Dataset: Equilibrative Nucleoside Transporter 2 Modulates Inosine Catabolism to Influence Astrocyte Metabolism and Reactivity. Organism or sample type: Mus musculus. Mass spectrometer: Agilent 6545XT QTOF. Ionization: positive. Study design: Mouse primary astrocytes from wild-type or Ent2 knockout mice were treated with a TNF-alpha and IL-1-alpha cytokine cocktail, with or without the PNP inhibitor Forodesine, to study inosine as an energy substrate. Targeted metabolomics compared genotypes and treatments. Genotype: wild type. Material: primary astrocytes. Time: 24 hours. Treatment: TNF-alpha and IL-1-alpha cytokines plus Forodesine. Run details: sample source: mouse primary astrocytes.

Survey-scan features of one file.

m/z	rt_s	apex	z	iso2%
114.092	657	3.5e2	-	-
195.122	658	3.3e2	-	-
222.112	658	7.4e2	-	-
320.873	658	3.4e2	-	-
154.086	659	2.8e2	-	-
94.065	660	3.6e2	-	-
98.975	660	3.1e2	-	-
112.076	661	4.2e2	-	-
202.105	661	2.8e2	-	-
100.076	662	3.9e2	-	-
123.055	662	3.1e2	-	-
288.087	662	3.1e2	-	-
116.071	662	4.0e2	-	-
55.054	662	3.7e2	-	-
135.044	663	3.3e2	-	-
198.196	664	3.6e2	-	-
165.054	664	3.5e2	-	-
128.070	664	4.2e2	-	-
115.076	665	4.8e2	-	-
137.097	665	3.6e2	-	-
123.116	665	3.4e2	-	-
184.073	665	3.1e2	-	-
119.087	665	2.7e2	-	-
142.122	666	2.9e2	-	-
203.223	666	4.5e2	-	-
159.168	666	3.5e2	-	-
155.070	667	3.8e2	-	-
202.106	669	3.3e2	-	-
121.040	670	3.2e2	-	-
100.076	671	4.4e2	-	-
98.975	671	3.5e2	-	-
104.071	674	1.3e3	-	-
152.070	674	3.7e2	-	-
123.055	674	2.7e2	-	-
55.054	675	4.7e2	-	-
123.116	675	3.1e2	-	-
155.107	675	2.4e2	-	-
195.122	675	2.8e2	-	-
114.092	676	2.7e2	-	-
135.044	676	3.1e2	-	-
183.102	676	2.9e2	-	-
251.981	677	3.3e2	-	-
79.054	678	4.0e2	-	-
419.087	678	2.6e2	-	-
166.086	679	3.0e2	-	-
109.064	680	4.5e2	-	-
421.328	680	9.8e2	-	-
123.117	681	3.0e2	-	-
382.877	681	2.7e2	-	-
413.265	682	4.9e2	-	-
111.044	682	3.3e2	-	-
128.070	683	3.8e2	-	-
55.054	683	3.6e2	-	-
155.107	684	2.6e2	-	-
425.362	685	7.8e2	-	-
124.076	685	4.8e2	-	-
125.071	685	3.5e2	-	-
196.169	685	3.1e2	-	-
183.102	685	3.6e2	-	-
95.060	685	3.6e2	-	-
195.138	685	3.3e2	-	-
195.122	686	3.0e2	-	-
463.317	686	3.3e2	-	-
182.082	687	2.6e2	-	-
399.346	687	8.5e2	1	-
108.044	687	4.9e2	-	-
436.090	688	3.6e2	-	-
154.086	688	2.7e2	-	-
447.344	689	8.0e2	-	-
139.094	689	3.1e2	-	-
71.086	689	2.7e2	-	-
149.024	689	8.8e2	-	-
111.044	690	4.2e2	-	-
107.086	690	3.8e2	-	-
153.138	691	3.1e2	-	-
159.168	691	3.1e2	-	-
125.096	692	3.3e2	-	-
137.097	692	3.4e2	-	-
449.358	693	5.5e2	-	-
438.100	693	5.1e2	-	-
169.133	694	2.8e2	-	-
84.045	694	3.7e2	-	-
166.086	695	3.3e2	-	-
303.902	695	2.6e2	-	-
419.087	697	2.6e2	-	-
94.065	697	4.1e2	-	-
110.096	697	3.2e2	-	-
382.877	697	3.1e2	-	-
288.288	697	3.0e2	-	-
304.899	698	9.5e2	-	-
436.089	698	3.8e2	-	-
83.050	698	3.5e2	-	-
170.118	698	2.7e2	-	-
195.123	699	3.8e2	-	-
137.097	700	3.8e2	-	-
121.040	700	2.7e2	-	-
55.054	700	3.7e2	-	-
180.997	700	2.6e2	-	-
111.080	701	5.0e2	-	-
142.122	701	3.8e2	-	-
